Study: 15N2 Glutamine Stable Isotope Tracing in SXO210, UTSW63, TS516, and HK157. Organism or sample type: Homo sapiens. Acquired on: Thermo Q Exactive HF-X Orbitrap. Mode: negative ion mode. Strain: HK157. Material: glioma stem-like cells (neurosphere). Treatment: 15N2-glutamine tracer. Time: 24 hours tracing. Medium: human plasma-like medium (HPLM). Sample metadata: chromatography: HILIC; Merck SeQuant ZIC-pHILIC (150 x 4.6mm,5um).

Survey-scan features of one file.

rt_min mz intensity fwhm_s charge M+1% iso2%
4.87 166.054 7.2e5 29 - - -
4.87 408.855 6.9e4 33 - - -
4.87 325.066 6.3e4 9 - - -
4.89 202.037 2.4e5 99 - - -
4.89 229.114 1.5e5 36 - - -
4.89 214.940 1.3e5 90 - - -
4.89 180.952 1.0e5 73 - - -
4.89 82.954 9.6e4 8 - - -
4.89 124.040 3.7e4 42 - - -
4.91 135.031 6.4e5 11 1 6 -
4.91 128.010 3.5e5 112 - - -
4.91 228.983 1.5e5 14 - - -
4.91 144.012 9.7e4 8 - - -
4.91 110.976 6.6e4 9 - - -
4.91 157.013 6.3e4 9 - - -
4.91 310.878 5.0e4 57 - - -
4.93 229.055 7.7e4 48 - - -
4.93 228.932 6.0e4 16 - - -
4.93 222.937 5.1e4 41 - - -
4.93 220.009 4.8e4 6 - - -
4.95 100.023 1.8e5 8 - - -
4.95 215.033 8.6e4 78 - - -
4.97 169.029 2.5e5 12 - - -
4.97 204.971 2.1e5 77 - - -
4.97 244.906 1.1e5 64 - - -
4.97 187.098 4.6e4 14 - - -
4.99 159.031 5.4e4 9 - - -
4.99 222.943 4.1e4 73 - - -
5.01 168.986 2.7e5 29 - - -
5.01 229.043 1.2e5 16 - - -
5.01 326.852 5.7e4 36 - - -
5.01 144.975 4.2e4 71 - - -
5.02 231.055 4.7e4 48 - - -
5.04 72.993 6.8e5 12 - - -
5.04 230.045 2.8e5 85 - - -
5.04 220.887 2.4e5 91 - - -
5.04 141.014 5.8e4 34 - - -
5.04 276.854 4.5e4 75 - - -
5.04 158.000 3.6e4 11 - - -
5.04 424.829 3.6e4 48 - - -
